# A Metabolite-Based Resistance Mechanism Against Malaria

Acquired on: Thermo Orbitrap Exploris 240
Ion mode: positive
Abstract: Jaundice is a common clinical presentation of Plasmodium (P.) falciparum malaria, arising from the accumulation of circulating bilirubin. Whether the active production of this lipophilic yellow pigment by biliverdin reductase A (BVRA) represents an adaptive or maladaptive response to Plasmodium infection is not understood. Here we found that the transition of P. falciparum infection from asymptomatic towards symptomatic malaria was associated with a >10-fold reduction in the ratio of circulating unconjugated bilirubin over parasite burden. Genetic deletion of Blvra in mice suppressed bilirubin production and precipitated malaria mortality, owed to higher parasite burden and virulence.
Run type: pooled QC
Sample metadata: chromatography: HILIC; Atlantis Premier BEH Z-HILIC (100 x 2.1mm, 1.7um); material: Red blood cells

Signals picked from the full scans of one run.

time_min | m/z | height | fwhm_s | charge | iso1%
16.16 | 888.8796 | 1.9e5 | 20 | - | -
16.16 | 758.2997 | 1.1e5 | 7 | - | -
16.17 | 889.7620 | 5.2e5 | 6 | - | -
16.17 | 723.4305 | 2.4e5 | 36 | - | -
16.17 | 893.8178 | 2.3e5 | 20 | - | -
16.17 | 842.9437 | 2.2e5 | 13 | 3 | 119
16.17 | 755.0984 | 2.2e5 | 14 | - | -
16.17 | 795.3142 | 1.5e5 | 17 | - | -
16.17 | 845.6622 | 1.2e5 | 9 | - | -
16.17 | 887.5848 | 1.2e5 | 8 | - | -
16.17 | 90.0911 | 9.7e4 | 34 | - | -
16.19 | 796.3680 | 4.6e5 | 4 | - | -
16.19 | 799.8902 | 2.8e5 | 13 | - | -
16.19 | 800.3667 | 2.1e5 | 10 | - | -
16.19 | 759.7503 | 2.0e5 | 18 | - | -
16.19 | 850.5019 | 2.0e5 | 14 | - | -
16.19 | 756.6002 | 1.9e5 | 12 | - | -
16.19 | 759.9978 | 1.9e5 | 16 | - | -
16.19 | 758.4008 | 1.8e5 | 10 | - | -
16.19 | 795.4197 | 1.8e5 | 14 | - | -
16.19 | 837.3875 | 1.5e5 | 25 | - | -
16.19 | 896.4661 | 1.5e5 | 15 | - | -
16.19 | 757.9499 | 1.3e5 | 9 | - | -
16.19 | 760.3497 | 1.2e5 | 4 | - | -
16.20 | 721.0966 | 3.1e5 | 8 | - | -
16.20 | 805.4775 | 2.9e5 | 9 | - | -
16.20 | 887.1722 | 1.8e5 | 10 | - | -
16.20 | 714.6414 | 1.8e5 | 18 | - | -
16.20 | 844.8302 | 1.8e5 | 19 | - | -
16.20 | 837.4418 | 1.6e5 | 10 | - | -
16.20 | 755.1988 | 1.6e5 | 17 | - | -
16.20 | 758.3499 | 1.5e5 | 11 | - | -
16.20 | 801.3128 | 1.2e5 | 10 | - | -
16.20 | 805.4193 | 9.7e4 | 6 | - | -
16.22 | 723.3351 | 4.3e5 | 21 | - | -
16.22 | 800.2070 | 2.7e5 | 11 | - | -
16.22 | 888.4097 | 1.7e5 | 12 | - | -
16.22 | 805.7398 | 1.6e5 | 4 | - | -
16.22 | 885.4639 | 1.6e5 | 9 | - | -
16.22 | 762.0484 | 1.0e5 | 5 | - | -
16.23 | 802.4185 | 2.9e5 | 11 | - | -
16.23 | 888.5248 | 1.5e5 | 6 | - | -
16.23 | 758.5997 | 1.4e5 | 9 | - | -
16.23 | 846.3842 | 1.3e5 | 5 | - | -
16.23 | 758.7000 | 1.1e5 | 17 | - | -
16.23 | 779.2439 | 9.9e4 | 15 | - | -
16.25 | 797.6323 | 3.6e5 | 13 | - | -
16.25 | 896.5825 | 2.6e5 | 8 | - | -
16.25 | 802.2599 | 1.9e5 | 7 | - | -
16.25 | 802.3126 | 1.9e5 | 35 | - | -
16.25 | 757.7520 | 1.8e5 | 7 | - | -
16.25 | 843.0551 | 1.6e5 | 17 | - | -
16.25 | 896.8186 | 1.6e5 | 15 | - | -
16.25 | 892.5276 | 1.5e5 | 16 | - | -
16.25 | 847.1632 | 1.2e5 | 16 | - | -
16.25 | 755.7487 | 1.1e5 | 6 | - | -
16.25 | 857.0667 | 1.1e5 | 6 | - | -
16.25 | 98.9678 | 8.7e4 | 9 | - | -
16.25 | 98.9744 | 7.7e4 | 12 | - | -
16.26 | 891.3528 | 2.9e5 | 7 | - | -
16.26 | 688.5474 | 2.4e5 | 6 | - | -
16.26 | 887.2317 | 2.2e5 | 25 | - | -
16.26 | 759.8979 | 1.5e5 | 5 | - | -
16.26 | 837.7753 | 1.3e5 | 10 | - | -
16.26 | 714.7252 | 1.1e5 | 10 | - | -
16.28 | 721.3823 | 5.1e5 | 10 | - | -
16.28 | 760.0465 | 2.9e5 | 14 | - | -
16.28 | 756.3992 | 2.8e5 | 21 | - | -
16.28 | 841.9440 | 2.6e5 | 12 | - | -
16.28 | 837.9409 | 2.3e5 | 11 | - | -
16.28 | 887.4653 | 2.2e5 | 9 | - | -
16.28 | 757.7018 | 1.9e5 | 21 | - | -
16.28 | 893.7617 | 1.7e5 | 12 | - | -
16.28 | 795.1560 | 1.4e5 | 7 | - | -
16.28 | 850.6133 | 1.4e5 | 12 | - | -
16.29 | 842.2209 | 5.0e5 | 6 | - | -
16.29 | 796.4208 | 4.5e5 | 9 | - | -
16.29 | 797.8417 | 3.9e5 | 6 | - | -
16.29 | 846.8296 | 3.5e5 | 29 | - | -
16.29 | 805.5820 | 3.1e5 | 9 | - | -
16.29 | 839.2762 | 2.4e5 | 8 | - | -
16.29 | 892.2339 | 2.3e5 | 30 | - | -
16.29 | 800.2612 | 2.3e5 | 14 | - | -
16.29 | 797.7903 | 2.2e5 | 5 | - | -
16.29 | 93.4883 | 1.8e5 | 73 | - | -
16.29 | 840.1090 | 1.7e5 | 16 | - | -
16.29 | 805.8422 | 1.6e5 | 10 | - | -
16.29 | 758.2497 | 1.5e5 | 17 | - | -
16.29 | 889.4085 | 1.4e5 | 9 | - | -
16.29 | 858.1133 | 1.4e5 | 7 | - | -
16.29 | 813.2143 | 1.3e5 | 12 | - | -
16.29 | 839.4979 | 1.2e5 | 9 | 2 | 85
16.31 | 840.2766 | 4.0e5 | 28 | - | -
16.31 | 844.4401 | 3.6e5 | 53 | - | -
16.31 | 794.1020 | 2.5e5 | 8 | - | -
16.31 | 186.9806 | 2.0e5 | 120 | - | -
16.31 | 796.5784 | 1.6e5 | 14 | - | -
16.31 | 837.1067 | 1.5e5 | 11 | - | -
16.31 | 800.6304 | 1.4e5 | 9 | - | -
16.31 | 847.0526 | 1.4e5 | 22 | - | -
